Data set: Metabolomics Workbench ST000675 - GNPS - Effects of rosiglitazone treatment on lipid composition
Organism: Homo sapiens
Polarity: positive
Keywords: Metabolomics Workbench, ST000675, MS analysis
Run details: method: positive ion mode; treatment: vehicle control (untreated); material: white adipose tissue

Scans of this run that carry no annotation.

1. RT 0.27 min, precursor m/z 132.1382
58.065 12
72.081 4
86.095 100
90.089 5
100.109 4
114.122 6

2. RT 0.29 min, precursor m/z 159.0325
54.989 14
55.023 5
71.954 5
81.072 5
97.065 19
98.976 100
123.080 4
141.091 17
159.030 8

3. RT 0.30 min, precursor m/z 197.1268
71.938 17
105.065 7
113.031 100
113.946 43
114.949 65
137.126 16
137.894 39
152.925 66
154.905 8
154.971 17
155.068 8
155.078 17
155.110 33
155.979 34
169.890 35
180.090 72

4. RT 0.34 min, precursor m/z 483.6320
87.044 7
89.056 23
89.066 4
133.081 42
177.108 12
201.110 4
221.123 11
239.156 5
283.168 19
327.194 16
371.220 25
375.190 9
415.217 12
415.247 15
451.920 13
466.250 10
466.270 26
466.932 20
472.271 81
474.775 24
477.944 100
478.289 28

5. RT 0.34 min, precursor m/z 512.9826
87.046 7
89.058 19
133.087 17
175.095 7
177.113 15
195.126 8
219.115 7
246.942 5
265.157 14
283.168 17
327.200 16
371.224 4
495.961 25
496.289 12
501.958 5
504.279 13
507.255 11
507.310 93
512.988 100

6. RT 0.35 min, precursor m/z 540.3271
89.061 9
111.045 3
133.084 12
137.054 4
177.109 6
195.128 5
199.095 3
243.124 5
265.164 2
411.241 3
501.286 2
523.306 37
531.814 56
540.333 100

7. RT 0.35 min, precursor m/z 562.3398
89.061 6
133.088 9
177.117 2
195.120 3
219.124 2
239.153 6
243.134 3
283.174 2
331.177 6
419.222 8
545.313 29
545.346 2
553.832 27
553.860 10
562.340 100

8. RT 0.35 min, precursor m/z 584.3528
89.062 8
133.086 9
139.071 4
151.090 3
155.064 4
177.113 5
195.115 3
202.964 3
219.125 4
239.141 3
283.165 4
331.176 4
375.208 4
382.210 3
444.709 3
503.316 5
523.309 4
567.324 15
567.343 16
575.840 56
582.395 5
584.359 100

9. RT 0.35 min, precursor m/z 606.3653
89.062 7
112.899 8
133.082 3
136.941 4
177.112 3
177.126 4
260.939 14
278.907 6
283.175 3
284.972 6
292.873 7
327.195 4
371.228 9
442.146 6
459.278 3
589.341 38
597.833 21
597.861 61
604.345 6
606.363 100

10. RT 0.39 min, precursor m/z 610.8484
136.936 6
176.877 4
316.916 16
332.809 16
414.885 6
512.802 14
550.748 21
561.760 100
577.943 31
580.742 29
610.846 37

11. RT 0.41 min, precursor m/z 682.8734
133.087 6
160.903 2
177.108 2
360.963 3
375.189 8
409.196 3
453.212 6
497.229 2
497.248 4
541.252 5
584.624 3
669.295 3
673.744 3
674.340 2
674.363 28
674.858 6
682.873 100

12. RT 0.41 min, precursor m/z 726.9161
133.085 6
321.134 16
666.628 9
718.387 100

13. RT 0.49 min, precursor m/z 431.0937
160.891 2
176.883 2
178.868 1
180.053 1
181.064 6
255.077 1
256.086 1
256.098 1
257.093 13
271.073 2
272.083 1
273.092 13
274.098 19
413.744 1
414.177 1
431.096 100

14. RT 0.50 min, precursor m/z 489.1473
102.127 53
274.105 34
406.955 6
431.084 25
431.103 100
489.145 20

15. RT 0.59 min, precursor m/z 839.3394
425.135 15
453.167 100
839.346 17

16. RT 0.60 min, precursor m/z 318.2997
57.076 2
125.096 3
127.068 2
131.083 3
132.102 4
150.112 4
167.147 3
209.152 4
223.168 3
227.137 3
237.145 6
237.151 4
244.991 9
269.185 2
274.266 5
301.159 7
301.195 14
301.240 4
318.299 100

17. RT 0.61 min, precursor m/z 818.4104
119.085 5
281.141 8
387.175 20
404.207 7
415.213 100
432.234 57
818.420 15

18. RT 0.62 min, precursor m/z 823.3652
409.166 15
437.191 100
453.155 8

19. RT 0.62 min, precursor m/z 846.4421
119.086 11
281.138 6
415.211 100
432.237 42
846.439 19

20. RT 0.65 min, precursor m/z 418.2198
92.060 3
119.085 48
120.089 38
121.094 23
256.972 3
418.215 100

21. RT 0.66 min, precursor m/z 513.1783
125.000 2
215.038 2
259.062 4
319.086 4
379.106 6
453.157 31
453.188 5
513.176 100

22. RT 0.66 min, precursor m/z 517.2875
101.109 11
102.128 100
103.083 51
103.088 45
103.126 34
459.165 24

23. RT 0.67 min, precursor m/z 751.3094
337.104 14
437.193 100
751.305 12

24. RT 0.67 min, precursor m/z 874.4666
119.087 7
415.212 39
460.270 100
874.476 14

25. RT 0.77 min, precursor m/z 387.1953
105.068 5
175.020 21
257.064 5
275.067 6
313.118 16
314.124 50
327.068 4
331.133 68
370.187 100
387.194 68

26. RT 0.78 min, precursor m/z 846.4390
119.086 10
281.139 5
415.212 100
432.238 24
846.438 16

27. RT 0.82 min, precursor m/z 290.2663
140.144 100
141.147 93
242.249 16
290.269 61

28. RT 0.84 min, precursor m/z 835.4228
287.150 12
421.184 12
421.216 100
437.189 65
773.379 5
835.423 66

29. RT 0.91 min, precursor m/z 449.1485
260.995 14
337.022 33
393.083 87
393.106 9
449.148 100

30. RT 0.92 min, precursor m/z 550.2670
105.071 4
119.049 5
393.093 2
429.934 4
449.125 1
449.154 6
494.201 10
494.219 5
505.227 11
506.016 1
550.269 100

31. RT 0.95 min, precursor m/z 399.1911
256.948 8
256.974 13
287.072 45
299.163 9
338.970 39
343.124 47
399.195 100

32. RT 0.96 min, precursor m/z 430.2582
59.067 4
88.115 88
133.066 31
251.129 21
413.187 20
430.252 100

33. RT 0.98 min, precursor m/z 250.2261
83.067 5
95.085 5
123.078 13
124.085 37
166.134 36
208.115 10
208.180 60
215.123 8
233.138 5
233.214 13
250.229 100

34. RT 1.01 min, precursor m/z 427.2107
59.064 100
119.081 16
366.896 86

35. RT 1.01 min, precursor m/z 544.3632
88.116 10
88.125 3
438.183 19
526.899 8
544.369 100

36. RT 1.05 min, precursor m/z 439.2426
88.118 33
261.106 34
319.003 100
378.954 82

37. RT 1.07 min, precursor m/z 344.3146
98.986 12
153.069 5
174.996 8
215.027 5
251.001 11
327.009 25
327.078 100

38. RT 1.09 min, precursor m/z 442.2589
119.085 14
133.060 4
263.127 64
397.200 100
442.259 67

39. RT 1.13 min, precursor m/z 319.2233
95.089 2
98.977 7
128.059 1
136.951 6
137.098 3
154.930 2
154.941 2
209.127 3
212.938 2
214.949 3
236.146 2
258.973 5
258.990 3
259.090 19
259.123 4
274.185 2
277.964 3
278.146 4
284.262 2
301.225 9
302.208 5
319.228 100

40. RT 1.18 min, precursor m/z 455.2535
59.064 44
455.252 100

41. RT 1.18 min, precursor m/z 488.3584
74.099 16
74.106 7
119.084 25
133.066 72
135.085 7
165.094 5
177.108 8
177.123 8
231.107 18
231.124 10
249.112 100
291.153 25
309.170 30
415.230 56
425.248 9
428.237 9
471.277 74

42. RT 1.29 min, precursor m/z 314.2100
91.058 9
119.086 100
149.022 6
150.027 14
161.090 10
169.157 12
228.905 6
235.148 5
249.158 8
249.177 6
261.163 22
261.225 5
279.175 9
279.231 6
279.245 5
297.245 35

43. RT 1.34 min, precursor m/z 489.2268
59.061 4
59.064 12
489.224 100

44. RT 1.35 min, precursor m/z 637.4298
59.064 10
89.058 3
121.102 2
133.086 7
177.112 3
309.278 37
375.199 3
536.355 4
611.393 14
619.905 45
637.434 100

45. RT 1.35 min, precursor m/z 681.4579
166.087 5
251.171 6
309.280 22
533.124 5
538.220 45
623.314 100
655.456 7
663.951 9
664.435 34
681.460 58

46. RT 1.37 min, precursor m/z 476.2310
243.017 12
431.168 79
431.189 42
476.229 100

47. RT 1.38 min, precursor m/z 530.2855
119.082 4
389.264 100
485.275 4
530.279 78

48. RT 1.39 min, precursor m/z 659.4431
133.085 6
309.283 42
371.233 10
437.196 8
496.225 3
539.119 12
599.354 6
633.419 13
641.924 27
659.447 100

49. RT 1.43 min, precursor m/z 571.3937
87.042 7
89.059 22
133.087 27
239.141 12
309.281 75
375.194 15
449.099 44
449.131 4
470.305 8
509.114 9
511.276 9
513.237 23
545.358 89
553.872 100
554.356 13
562.880 5

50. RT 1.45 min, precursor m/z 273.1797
59.060 53
95.089 100
127.075 39

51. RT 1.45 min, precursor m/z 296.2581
88.080 10
149.025 100
166.005 30
184.022 10
209.173 10
213.118 16
251.130 6
254.150 28
279.165 6
279.174 18

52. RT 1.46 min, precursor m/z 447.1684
147.116 5
267.169 21
280.926 7
327.181 2
335.173 6
340.909 6
387.269 8
391.115 4
447.169 100

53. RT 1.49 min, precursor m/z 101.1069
55.056 3
56.062 10
59.067 30
59.080 7
60.047 10
84.086 20
101.110 100

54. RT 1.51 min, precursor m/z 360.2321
88.113 2
105.033 7
117.076 2
142.085 2
163.077 23
214.955 2
258.968 2
343.102 6
343.157 13
360.233 100

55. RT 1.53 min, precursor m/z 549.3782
89.061 22
121.103 4
133.087 40
199.103 11
265.255 20
307.166 14
309.284 50
371.235 31
523.356 98
531.849 61
531.880 56
549.380 100

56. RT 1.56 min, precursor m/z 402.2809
88.113 100
221.092 9
385.224 31
402.281 35

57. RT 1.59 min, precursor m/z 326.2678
59.047 5
59.052 15
88.115 57
89.063 6
127.151 7
138.097 30
165.094 66
183.100 100
309.228 57

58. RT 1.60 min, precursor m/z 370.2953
119.079 5
142.075 18
157.099 46
203.143 19
227.130 100
370.301 13

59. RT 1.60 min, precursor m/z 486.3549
88.112 33
88.122 11
445.107 100

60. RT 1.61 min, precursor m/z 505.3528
89.061 13
133.086 6
137.066 6
177.115 9
243.127 10
259.169 8
265.253 8
271.199 24
279.117 13
309.283 44
333.061 20
389.122 24
445.102 22
445.195 100
479.321 48
487.831 31
505.358 48
